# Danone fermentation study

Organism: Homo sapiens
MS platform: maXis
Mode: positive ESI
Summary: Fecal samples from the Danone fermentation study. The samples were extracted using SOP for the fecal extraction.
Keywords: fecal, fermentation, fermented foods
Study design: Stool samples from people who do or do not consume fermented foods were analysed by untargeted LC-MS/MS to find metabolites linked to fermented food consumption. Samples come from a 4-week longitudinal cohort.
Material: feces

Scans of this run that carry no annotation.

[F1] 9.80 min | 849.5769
strong (>30%): 847.0939 849.5756
medium (5-30%): 87.0404 117.0911 157.1232 251.1365 262.2051 264.1736 293.2020 310.8589 387.2335 487.3104 545.3901 558.6915 565.3456 792.5307 805.5334 826.5599 827.0695 827.5713 845.0796 845.6137 846.0726 846.5694 846.9770 847.4583 847.5972 847.6708

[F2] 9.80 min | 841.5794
strong (>30%): 841.5778
medium (5-30%): 117.0897 142.9386 157.1235 175.1304 215.1610 235.1618 337.1038 383.2656 505.3364 525.8572 612.4148 783.5358 783.8694 784.2016 784.5406 795.5405 839.6223 839.9278
weak (<5%): 101.0950 233.1763 261.1730 302.2068 371.2366 467.3091 496.3300 641.9260 838.5640

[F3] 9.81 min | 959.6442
strong (>30%): 957.6648 959.6453
medium (5-30%): 87.0438 99.0831 117.0915 505.3359 621.4192 679.4587 737.4944 795.5380 911.6362 936.6285 937.1441 955.7083 956.2090 957.1617
weak (<5%): 81.0309 115.0728 233.1734 447.2895 563.3693 680.4641 738.5084 796.5530 853.6064 854.5792 949.6942 956.7099

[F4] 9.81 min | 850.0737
strong (>30%): 847.1071 847.6022 850.0708
medium (5-30%): 157.1261 264.1839 293.2082 563.4095 805.5356 826.5787 827.0673 827.5821 846.5942 847.2589 847.6725 848.0969
weak (<5%): 81.0311 294.2021 299.0636 303.1858 680.5229 753.6431 797.5508 806.0349 808.0092 816.4883 835.5675 846.9299 847.2015

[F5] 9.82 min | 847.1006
strong (>30%): 842.9194 843.5481 844.0591 844.5803 845.0901 845.5802 847.1063
medium (5-30%): 81.0321 87.0426 199.1295 268.1868 284.7107 295.1936 337.1055 503.3030 565.9886 777.5268 807.9921 821.5616 826.8456 827.5887 828.5549 842.5948 842.8023 843.2454 843.6990 844.6466 845.2528

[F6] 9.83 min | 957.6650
strong (>30%): 87.0435 957.6667
medium (5-30%): 81.0290 99.0820 117.0932 157.1249 175.1325 215.1477 233.1755 255.1562 261.1715 389.2520 447.2900 505.3350 563.3758 621.4117 679.4644 707.4621 737.5062 795.5380 853.5862 911.6070 936.6386 937.1337 937.6397 954.6747 955.1871 955.7069

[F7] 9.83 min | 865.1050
strong (>30%): 865.1088
medium (5-30%): 81.0310 87.0451 99.0806 186.1189 200.1252 206.1454 365.1260 395.2408 469.3159 487.3331 646.9464 795.5498 842.2347 860.5981 860.9180 861.2331 861.2823 861.5969 861.6480 861.7257 861.8976 862.1144 862.6279 862.7231 863.1223 863.4485 863.5761

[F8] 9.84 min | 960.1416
strong (>30%): 957.6690 958.1797 960.1436
medium (5-30%): 87.0441 936.6393 937.1429 957.1624
weak (<5%): 81.0304 117.0900 175.1331 389.2546 447.2886 505.3380 563.3756 621.4200 679.4752 680.4595 737.4940 795.5585 853.5765 911.6270 937.6408 938.1381 955.6709 956.2110 957.0762 957.9835 958.0817

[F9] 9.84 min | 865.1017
strong (>30%): 865.1020
medium (5-30%): 157.1205 581.4117 582.4250 786.0297 841.9005 860.5895 860.9167 861.2559 861.6647 861.7045 862.1329 862.6266 863.1259 863.5745
weak (<5%): 215.0616 273.1974 344.2303 549.4581 643.3162 720.3281 841.5598 842.5939 851.6003 860.2476 861.5466 861.9225 862.9233

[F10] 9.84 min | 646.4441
strong (>30%): 81.0313 247.8287 337.1071 389.2489 646.4350
medium (5-30%): 87.0449 99.0784 101.0951 117.0923 157.1166 186.1257 215.1428 228.8156 233.1754 248.1653 267.1783 273.1854 305.8701 331.2168 371.2417 380.2477 383.2657 438.2929 467.3053 496.3350 505.3236 621.4142 644.4680

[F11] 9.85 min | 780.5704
strong (>30%): 81.0309 117.0909 157.1205 186.1221 233.1755 286.8573 305.8746 325.2144 389.2550 409.2681 438.2921 438.7922 447.2919 467.3097 496.3250 496.8260 505.3318 554.3723 554.8715 563.3763 612.9182 621.4100 641.9366 679.4604 737.4987

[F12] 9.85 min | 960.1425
strong (>30%): 960.1440
medium (5-30%): 87.0435 936.6450 937.1456 957.1656 957.6620 958.1821
weak (<5%): 115.0760 175.1300 186.1246 203.1292 273.1844 337.0918 371.2400 389.2506 505.3363 563.3740 621.4152 679.4569 738.5077 795.5514 796.5514 853.5817 911.6494 937.6408 955.6730 957.3460 958.3302

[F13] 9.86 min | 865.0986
strong (>30%): 865.0999
medium (5-30%): 157.1228 581.4282 860.9132 861.2590 861.7222 862.1235 862.6202 863.1153 863.5709
weak (<5%): 117.0869 158.1220 175.1293 196.1312 353.2093 487.0428 661.4508 784.5626 785.5444 841.5809 841.9260 844.1089 860.5507 860.8611 860.9656 862.4666 862.9598 863.2878

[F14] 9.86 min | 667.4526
strong (>30%): 667.4552
medium (5-30%): 81.0316 87.0423 117.0933 138.1756 197.1138 264.2714 265.2693 267.1834 282.2710 300.2882 311.3071 365.1353 371.2563 438.2943 505.3321 584.6371 650.6450 662.8856 664.4672 665.3651 665.5632 665.9279

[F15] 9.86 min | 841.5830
strong (>30%): 783.5399 783.8805 784.2130 841.5815
medium (5-30%): 87.0469 117.0897 157.1199 186.1234 197.1176 233.1750 331.2314 496.3374 496.8289 554.3704 583.3913 603.4003 621.4110 737.5003 795.5333 838.5372 838.6323 838.8802 839.5634 839.6115 839.9321

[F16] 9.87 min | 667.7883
strong (>30%): 667.7878
medium (5-30%): 87.0424 117.0878 177.1238 215.1446 247.2402 247.8300 325.2042 325.8997 371.2435 389.2544 505.3517 554.3601 648.1025 648.4550 648.7825 649.6362 663.7616 664.4680 665.1385 665.4803 665.5334 665.5787 665.9724 666.1252 666.2130

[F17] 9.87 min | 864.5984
strong (>30%): 864.5966
medium (5-30%): 565.4202 581.4180 860.2600 860.5822 860.6776 860.9201 861.2478 861.5934 861.6632 861.7157 862.1112 862.6240
weak (<5%): 175.1358 200.1193 215.1585 216.0982 242.2793 329.1974 331.1842 438.2837 441.5379 784.5582 787.0140 841.5924 842.2737 845.9095 862.2620

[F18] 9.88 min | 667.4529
strong (>30%): 667.4509
medium (5-30%): 81.0335 87.0445 186.1284 496.3286 621.4352 648.7856 664.4529 665.4521 665.5637
weak (<5%): 117.0859 233.1715 282.2797 305.8753 331.2282 371.2396 389.2430 665.3724 665.7984

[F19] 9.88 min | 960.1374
strong (>30%): 960.1420
medium (5-30%): 87.0432 203.1246 936.6317 937.1395 937.6443 957.1614 957.6691 958.1709
weak (<5%): 81.0305 99.0767 175.1285 258.1624 341.1926 389.2545 447.3016 475.2919 563.3751 679.4636 737.5034 795.5452 907.6248 951.6425 955.7033 957.3382 957.5770 957.9894 958.3378

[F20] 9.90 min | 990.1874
strong (>30%): 987.7108 988.6746 990.1874
medium (5-30%): 99.0768 117.0852 563.3713 795.5432 960.1348 960.6602 986.1873 986.6859 987.0413 987.1848 988.2151
weak (<5%): 87.0536 175.1286 284.0948 314.2086 337.1039 365.1609 447.2875 459.1393 659.4350 737.5324 783.8877 985.2863 986.2542 987.8685

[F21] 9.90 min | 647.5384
strong (>30%): 337.1040
medium (5-30%): 87.0433 117.0897 337.0557 338.1075 363.2669 409.2621 447.2956 505.3311 621.4136 647.5394
weak (<5%): 88.0477 186.1259 197.1149 233.1715 248.1596 283.2596 380.2484 389.2516 429.2807 438.2849 467.7988 525.3537 582.3785 615.5065 640.7946 645.6574

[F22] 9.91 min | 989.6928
strong (>30%): 989.6887
medium (5-30%): 337.1015 987.2118 987.7110
weak (<5%): 124.0844 157.1261 175.1340 251.2112 273.1796 331.2030 389.2415 506.3238 546.0944 796.5250 803.0121 821.5245 878.9566 901.5949 903.1205 904.1180 908.1647 981.9962 985.7610 986.6468 986.6965 987.6249 987.7966 988.0405

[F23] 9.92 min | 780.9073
strong (>30%): 99.0796 115.0754 117.0898 175.1310 233.1759 273.1888 306.2100 325.2241 380.2493 409.2701 438.2895 438.7877 447.2932 467.3096 496.3309 496.8387 505.3323 525.3502 525.8561 554.3770 554.8724 621.4214 679.4663 737.4999 776.5490 777.5015

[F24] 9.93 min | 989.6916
strong (>30%): 989.6883
medium (5-30%): 986.1836 987.2068 987.7060
weak (<5%): 117.0924 215.1456 233.1695 313.2033 337.1097 383.2473 389.2510 563.3865 622.4105 679.4614 795.5336 854.7955 863.2528 960.1349 965.6445 976.7217 978.6890 979.2280 979.7077 981.6207 986.5912 986.6332 986.6860 988.1368

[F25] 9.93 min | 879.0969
strong (>30%): 879.0952
medium (5-30%): 213.1554 226.9499 305.6819 342.7782 447.2837 480.3450 526.3611 560.5163 607.2590 621.4091 675.5034 757.0272 795.5417 824.5517 841.9304 855.6058 856.0878 856.6050 874.8965 875.1110 876.0791 876.1263 876.5331 876.6360 876.9532 877.1234 877.5480

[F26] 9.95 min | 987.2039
strong (>30%): 679.4566 984.7263 985.2435 987.2033
medium (5-30%): 87.0291 87.0436 117.0870 157.1177 172.9852 175.1327 283.1610 291.2169 337.1070 379.9907 389.7693 563.3775 621.4198 622.4271 658.0024 680.4587 737.4919 795.5394 902.0928 902.4894 957.1860 965.6563 983.6951 984.1053

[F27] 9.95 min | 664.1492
strong (>30%): 87.0431 117.0912 157.1200 175.1328 186.1236 244.1640 273.1876 505.3361
medium (5-30%): 81.0301 233.1792 247.8335 267.1790 302.7074 305.8699 331.2154 351.2302 371.2457 447.2870 495.2726 554.3681 563.3861

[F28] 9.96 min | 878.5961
strong (>30%): 878.5946
medium (5-30%): 273.1857 565.4184 797.5699 855.5797 856.0842 874.0950 874.6135 875.1057 875.6913 876.1057 876.6244
weak (<5%): 99.0828 151.1103 337.1048 402.9341 438.7883 525.3669 583.4127 732.0773 783.5362 835.5557 846.9072 856.6212 857.0824 861.7945 875.4833 875.6425

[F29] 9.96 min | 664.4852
strong (>30%): 81.0330 87.0438 99.0801 101.0925 117.0887 175.1335 215.1441 244.1693 248.1635 267.1789 286.8551 305.8668 311.2924 325.2214 331.2183 380.7397 389.2526 409.2723 447.2966 448.2928 621.4094 661.4579 661.9503

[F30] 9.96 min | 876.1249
strong (>30%): 872.5782 873.0807 873.6003 874.1019 874.6083 876.1193
medium (5-30%): 87.0438 157.1088 177.1268 371.2010 371.2456 409.2673 438.7813 445.2809 496.3619 496.8284 509.2362 583.3936 593.2700 612.4241 795.5531 813.2477 823.8978 849.5668 856.1017 856.6068 872.6834 874.5355

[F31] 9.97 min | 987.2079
strong (>30%): 987.2076
medium (5-30%): 87.0434 99.0769 115.0740 117.0894 175.1307 200.1195 233.1767 505.3398 506.3251 563.3741 603.4147 679.4639 737.5325 738.5075 795.5386 796.5336 911.6221 965.6652 966.1655 966.6423 967.1688 969.6550 978.6853 983.6978 984.1921 984.7139 985.2314

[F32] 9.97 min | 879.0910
strong (>30%): 876.6315 879.0927
medium (5-30%): 99.0823 181.1254 255.1519 401.2635 431.3120 507.3517 597.4047 718.4857 763.4971 777.5497 823.9255 832.4311 835.5775 854.5967 855.5891 856.0924 856.6030 874.5750 875.0992 875.5980 875.6373 876.1179 876.1782 876.3185 876.7145 877.1243

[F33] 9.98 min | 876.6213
strong (>30%): 337.1070 856.0980 872.5781 873.0749 873.5999 874.1089 874.6057 876.6213
medium (5-30%): 81.0320 197.1183 273.2160 292.1856 305.8793 335.1943 438.7904 467.3187 474.6958 480.0213 565.4212 699.4926 699.9801 795.5194 845.0707 855.5888 873.4130 873.7004 874.7022 875.1134

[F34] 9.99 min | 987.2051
strong (>30%): 987.2050
medium (5-30%): 81.0319 87.0446 99.0790 117.0900 145.0845 200.1058 203.1196 233.1798 234.1835 311.2090 371.2433 389.2438 447.3185 563.3729 621.4213 679.4657 737.5011 783.5444 795.5426 853.5788 854.5835 965.6625 966.1629 970.6679 983.7078 984.7238 985.2407

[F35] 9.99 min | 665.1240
strong (>30%): 87.0432 99.0806 117.0910 175.1315 186.1244 215.1443 244.1654 247.8227 267.1796 273.1891 291.2179 305.8705 306.2064 360.2497 363.9156 389.2527 438.2834 447.2950 496.3333 505.3311 554.3700 621.4239 663.4609 665.1182

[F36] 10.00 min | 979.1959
strong (>30%): 87.0427 99.0786 101.0953 115.0736 117.0911 157.1190 175.1333 215.1472 229.1421 233.1722 244.1670 273.1858 975.1664 977.3384
medium (5-30%): 186.1266 302.2108 340.2344 349.2579 389.2492 679.4578 969.6573 974.6595 975.0200 975.6826 976.1816 976.6522 976.7132 977.6505

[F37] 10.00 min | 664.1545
strong (>30%): 81.0303 87.0437 117.0905 175.1327 186.1243 267.1736 273.1878 302.2053 325.2144 389.2466 409.2670 438.2833 447.2896 467.3119 554.8740 563.3806 621.4293
medium (5-30%): 233.1774 244.1653 247.8259 305.8714 505.3307 525.3508 545.3586

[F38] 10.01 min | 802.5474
strong (>30%): 87.0429 783.8807 784.2001 800.5463 800.8911
medium (5-30%): 99.0783 101.0696 101.0950 115.0717 175.1367 185.1200 226.9531 233.1713 241.1115 337.0974 343.2180 359.2157 491.5695 733.5944 745.8428 783.4998 783.5417 786.5457 795.2483 798.8948 799.5107 799.5646 799.6342

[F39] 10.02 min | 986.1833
strong (>30%): 986.1832
medium (5-30%): 81.0313 81.0682 87.0441 99.0794 115.0745 117.0915 157.1248 186.1288 200.1198 203.1296 302.2035 337.1061 447.2932 476.3285 505.3377 563.3789 621.4135 737.4941 853.5853 854.5927 965.6641 966.1647 966.6674 967.1606 981.7098 983.7086 984.2123

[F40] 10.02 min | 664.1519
strong (>30%): 81.0309 87.0436 99.0811 101.0963 117.0895 157.1097 175.1295 186.1246 215.1450 233.1746 244.1671 247.8286 267.1774 273.1856 305.8712 306.2125 331.2278 380.2453 389.2511 409.2673 438.2853 447.2878 467.3057 487.3264 496.3292 505.3357 621.4224 661.4603

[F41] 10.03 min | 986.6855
strong (>30%): 87.0443 965.6531 986.6861
medium (5-30%): 81.0320 117.0917 175.1287 200.1243 203.1288 313.1984 389.2493 563.3795 591.3649 621.4227 622.4266 679.4665 737.5138 795.5524 796.5474 853.5942 901.5994 911.6273 937.1439 966.1586 966.6627 967.6650 983.6859 984.2147 984.7142

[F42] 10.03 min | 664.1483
strong (>30%): 81.0309 87.0438 99.0805 117.0920 157.1097 175.1315 186.1227 215.1467 244.1656 247.8300 267.1797 273.1854 302.2062 305.8699 325.2192 331.2095 380.2452 389.2515 429.2898 438.2926 447.2959 467.3052 505.3398 563.3772 621.4167 661.4459
medium (5-30%): 316.2058 445.2728

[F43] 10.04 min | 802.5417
strong (>30%): 87.0431 783.8877 800.5584 800.8899 802.5333
medium (5-30%): 247.8272 290.2196 322.8970 706.9598 744.8142 749.0211 783.5453 784.2248 784.3684 795.7582 798.8719 798.9292 799.2166 799.6031 800.0274 800.1221 800.2799 800.3427 800.4905 801.0219

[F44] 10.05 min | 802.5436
strong (>30%): 800.5495 800.8888 802.5450
medium (5-30%): 81.0312 87.0460 165.0896 233.1835 294.8733 337.1044 365.2309 374.2568 497.8325 548.3815 554.3693 664.6372 688.2491 719.4958 750.1762 783.5449 783.8797 784.2100 799.2323 799.4834 799.5288 799.6602

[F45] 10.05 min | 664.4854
strong (>30%): 81.0300 87.0426 101.0952 117.0905 175.1310 186.1285 200.1210 215.1502 233.1759 247.8297 267.1760 273.1876 313.1968 325.2203 344.9032 389.2589 438.2890 438.7876 447.2905 467.3128 467.8051 505.3303 525.3575 563.3778 621.4130 661.4603

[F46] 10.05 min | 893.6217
strong (>30%): 891.6279 893.6199
medium (5-30%): 87.0461 99.0807 233.1762 313.1938 321.1926 323.9108 365.1386 383.2485 398.8340 421.2323 485.3421 487.3385 496.3426 497.9726 539.2487 784.2032 809.0366 815.0526 841.5762 841.9001 842.2497 842.5649 850.8036 891.1382 891.7045 891.8067

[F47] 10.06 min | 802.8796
strong (>30%): 87.0446 800.5605 800.8925 801.2305 802.8843
medium (5-30%): 117.0942 157.1243 173.1527 175.1316 203.1248 292.1354 337.1035 344.9097 448.2987 457.2834 467.3141 783.5333 783.8759 784.2010 787.2100 798.5988 799.2475 799.5355 800.0421 800.2136 800.5037 801.0038

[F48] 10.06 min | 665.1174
strong (>30%): 81.0322 87.0416 117.0922 175.1313 186.1217 215.1432 233.1731 247.8298 248.1695 267.1789 273.1929 305.8724 325.2197 409.2632 409.7712 429.2780 438.2894 438.7891 447.2893 448.2906 467.3038 496.3318 505.3304 563.3801 621.4219 663.4678 665.1243

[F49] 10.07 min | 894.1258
strong (>30%): 894.1243
medium (5-30%): 87.0420 157.1215 200.1217 229.1292 319.2118 333.2235 403.2824 408.2614 437.7909 447.3198 486.3310 579.4136 738.4872 757.4781 784.8940 830.8341 841.6758 841.9208 842.2354 842.9003 865.0776 871.9544 873.0813 891.1276 891.6292 891.6988 892.1335

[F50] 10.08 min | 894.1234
strong (>30%): 891.6456 894.1212
medium (5-30%): 87.0452 157.1193 177.1272 287.1992 337.1024 369.2470 371.2460 783.5453 841.9335 842.9182 890.0030 891.1455 891.3451 891.3754 892.1455 892.6060
weak (<5%): 160.0740 203.1276 411.2748 455.5494 531.3518 579.4036 669.4437 737.5127 757.5250 891.5488

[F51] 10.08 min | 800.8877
strong (>30%): 87.0441 117.0906 306.8804 353.9109 392.9277 731.6029 744.8290 783.8835 784.2251 797.6291 798.8953 799.2288 800.8831
medium (5-30%): 88.0462 203.1283 337.1057 422.2636 733.5644 797.2478 797.7012
